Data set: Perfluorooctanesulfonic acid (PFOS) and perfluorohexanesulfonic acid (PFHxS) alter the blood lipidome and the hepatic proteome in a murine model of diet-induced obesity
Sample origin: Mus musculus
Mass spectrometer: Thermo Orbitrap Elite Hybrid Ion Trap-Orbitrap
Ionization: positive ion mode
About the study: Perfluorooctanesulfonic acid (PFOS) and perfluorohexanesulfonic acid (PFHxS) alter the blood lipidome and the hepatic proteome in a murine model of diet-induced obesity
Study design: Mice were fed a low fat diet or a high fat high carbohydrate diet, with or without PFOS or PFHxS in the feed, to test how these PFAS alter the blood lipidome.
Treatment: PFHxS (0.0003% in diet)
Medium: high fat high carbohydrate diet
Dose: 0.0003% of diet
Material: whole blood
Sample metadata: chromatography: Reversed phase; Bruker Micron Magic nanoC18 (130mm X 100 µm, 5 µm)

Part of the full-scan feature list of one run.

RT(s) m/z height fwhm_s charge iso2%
2497 517.369 1.5e3 8 - -
2497 355.447 1.3e3 91 - -
2497 501.375 1.2e3 23 - -
2499 473.344 2.2e3 27 - -
2499 457.349 1.8e3 34 - -
2501 355.441 1.8e3 54 - -
2501 354.700 1.8e3 31 - -
2501 354.565 9.3e2 40 - -
2501 356.335 7.7e2 64 - -
2501 355.731 7.5e2 26 - -
2502 525.178 9.0e3 9 1 -
2502 709.343 1.8e3 16 - -
2504 469.117 1.9e3 32 - -
2504 354.536 7.9e2 18 - -
2506 354.704 1.7e3 14 - -
2506 354.713 1.5e3 40 - -
2511 355.470 2.0e3 35 - -
2511 355.517 1.2e3 41 - -
2511 355.672 1.2e3 16 - -
2511 477.037 8.1e2 18 - -
2511 428.562 7.2e2 24 - -
2513 411.172 1.5e3 52 - -
2518 895.228 7.7e2 21 - -
2518 570.546 6.7e2 15 - -
2520 399.309 3.7e3 24 - -
2520 354.192 3.1e3 21 3 -
2520 355.465 2.0e3 27 1 -
2520 354.719 1.6e3 70 - -
2520 507.107 1.5e3 15 - -
2520 685.005 9.7e2 28 - -
2520 494.049 9.2e2 37 - -
2520 444.338 8.8e2 25 - -
2520 354.579 8.7e2 42 - -
2520 523.133 8.6e2 15 - -
2520 355.619 8.3e2 22 - -
2520 1025.215 7.1e2 15 - -
2520 428.622 7.1e2 23 - -
2522 355.492 1.1e3 26 - -
2522 429.614 6.8e2 26 - -
2525 355.577 9.5e2 41 - -
2525 428.477 6.7e2 20 - -
2528 374.102 5.2e3 31 - -
2528 355.333 3.0e3 40 - -
2528 354.806 2.9e3 18 - -
2528 545.096 2.5e3 30 - -
2528 355.369 2.2e3 29 - -
2528 354.769 2.0e3 11 1 -
2528 727.161 1.9e3 24 - -
2528 355.600 1.9e3 31 - -
2528 355.505 1.8e3 12 - -
2528 355.523 1.7e3 21 - -
2528 354.584 1.4e3 15 - -
2528 354.637 1.3e3 21 - -
2528 492.034 1.3e3 80 - -
2528 355.341 1.2e3 29 - -
2528 458.971 1.1e3 47 - -
2528 428.739 1.1e3 49 - -
2528 355.805 9.7e2 40 - -
2528 637.145 9.4e2 21 - -
2528 840.440 9.2e2 16 - -
2528 361.031 8.9e2 23 - -
2528 524.115 8.8e2 28 - -
2528 473.023 8.5e2 35 - -
2528 1170.276 8.4e2 31 - -
2528 532.101 8.3e2 23 - -
2528 488.363 8.0e2 15 - -
2528 1408.365 7.9e2 62 - -
2528 763.198 7.9e2 17 - -
2528 980.276 7.6e2 18 - -
2528 487.075 7.0e2 15 - -
2528 356.415 6.8e2 28 - -
2530 425.289 9.4e3 11 1 -
2530 355.583 1.0e3 24 - -
2530 354.566 8.9e2 16 - -
2533 355.408 1.6e3 21 - -
2533 576.159 1.2e3 33 - -
2533 378.222 1.0e3 25 - -
2539 354.686 1.1e3 31 - -
2544 355.492 1.8e3 48 - -
2544 545.115 8.8e2 30 - -
2544 1024.217 7.3e2 31 - -
2544 428.577 6.5e2 18 - -
2546 654.142 3.4e3 27 1 -
2546 370.241 3.1e3 13 - -
2546 670.174 2.6e3 9 1 -
2546 355.464 2.6e3 49 - -
2546 355.435 2.1e3 38 - -
2546 354.608 1.9e3 13 - -
2546 354.554 1.6e3 21 - -
2546 429.576 1.2e3 23 - -
2546 952.215 1.2e3 11 - -
2546 366.324 1.1e3 11 - -
2546 357.333 8.8e2 22 - -
2546 387.275 7.8e2 9 - -
2546 458.084 7.6e2 50 - -
2546 428.681 7.2e2 17 - -
2548 354.733 1.5e3 20 - -
2548 355.607 1.4e3 22 - -
2548 355.665 1.1e3 27 - -
2548 354.530 8.9e2 14 - -
2548 553.017 8.1e2 21 - -
2548 356.456 7.6e2 27 - -
2550 355.531 2.9e3 13 1 -
2550 354.689 2.0e3 10 - -
2550 355.349 1.9e3 24 - -
2551 354.661 2.1e3 22 - -
2553 354.739 2.2e3 15 - -
2553 355.361 1.7e3 46 - -
2553 523.134 9.3e2 25 - -
2555 355.578 2.1e3 18 - -
2555 354.591 1.8e3 35 - -
2555 355.559 1.6e3 22 - -
2555 354.718 1.6e3 47 - -
2555 354.597 1.5e3 53 - -
2555 355.374 1.5e3 46 - -
2555 354.708 1.5e3 18 - -
2555 355.444 1.3e3 21 - -
2555 355.651 1.1e3 40 - -
2555 354.580 1.1e3 35 - -
2555 1023.238 1.1e3 39 - -
2555 354.490 1.0e3 17 - -
2555 355.668 1.0e3 26 - -
2555 355.683 9.9e2 38 - -
2558 498.118 4.8e3 23 - -
2558 375.102 4.3e3 17 - -
2558 354.613 2.8e3 23 - -
2558 354.603 2.7e3 16 - -
2558 354.694 2.6e3 16 - -
2558 354.765 2.4e3 24 - -
2558 355.511 2.3e3 29 - -
2558 355.380 2.2e3 35 - -
2558 355.540 2.1e3 23 - -
2558 355.625 1.9e3 25 - -
2558 354.542 1.7e3 38 - -
2558 508.102 1.7e3 13 - -
2558 355.389 1.6e3 13 - -
2558 354.532 1.3e3 16 - -
2558 355.689 1.3e3 25 - -
2558 355.612 1.2e3 38 - -
2558 785.145 1.1e3 16 - -
2558 355.763 8.5e2 39 - -
2558 354.521 7.8e2 18 - -
2558 429.623 7.8e2 23 - -
2561 436.173 2.6e3 14 - -
2561 355.656 9.9e2 33 - -
2566 354.637 1.9e3 60 - -
2566 354.548 1.6e3 20 - -
2566 354.649 1.5e3 26 - -
2566 354.477 7.2e2 63 - -
2569 362.341 5.2e3 70 1 -
2569 354.192 3.5e3 11 - -
2569 427.923 2.4e3 11 - -
2569 354.655 2.3e3 61 - -
2569 354.645 2.2e3 69 - -
2569 355.495 2.2e3 35 - -
2569 355.596 2.2e3 122 - -
2569 354.726 2.1e3 30 - -
2569 354.750 1.6e3 90 - -
2569 376.095 1.6e3 47 - -
2569 354.536 1.4e3 24 - -
2569 361.031 1.4e3 24 - -
2569 428.376 8.6e2 17 - -
2572 429.575 1.3e3 30 - -
2572 861.125 8.9e2 26 - -
2572 428.453 8.2e2 32 - -
2572 429.558 7.8e2 30 - -
2572 429.757 7.5e2 17 - -
2580 365.114 6.9e3 22 1 -
2580 354.627 2.5e3 67 - -
2580 1337.342 1.6e3 30 - -
2580 354.574 1.5e3 79 - -
2580 567.270 1.3e3 31 - -
2584 355.386 2.0e3 58 - -
2584 428.389 1.2e3 27 - -
2584 428.668 1.1e3 19 - -
2588 374.102 5.3e3 27 - -
2588 413.324 2.5e3 27 - -
2588 355.399 2.2e3 82 - -
2588 428.653 1.6e3 33 - -
2592 483.132 4.3e3 57 1 -
2592 619.097 3.5e3 19 - -
2592 400.005 3.5e3 50 - -
2592 387.275 3.3e3 16 - -
2592 403.018 2.9e3 68 - -
2592 539.541 2.8e3 41 - -
2592 765.154 2.7e3 23 - -
2592 355.477 2.5e3 27 - -
2592 457.350 2.5e3 51 - -
2592 875.178 2.2e3 43 - -
2592 354.796 2.2e3 66 - -
2592 567.049 2.1e3 60 - -
2592 535.006 2.1e3 42 - -
2592 1079.260 2.1e3 27 - -
2592 684.007 2.0e3 58 - -
2592 428.417 2.0e3 39 - -
2592 421.993 2.0e3 35 - -
2592 785.129 1.9e3 49 - -
2592 354.655 1.9e3 27 - -
2592 640.630 1.9e3 23 - -
2592 569.401 1.9e3 41 - -
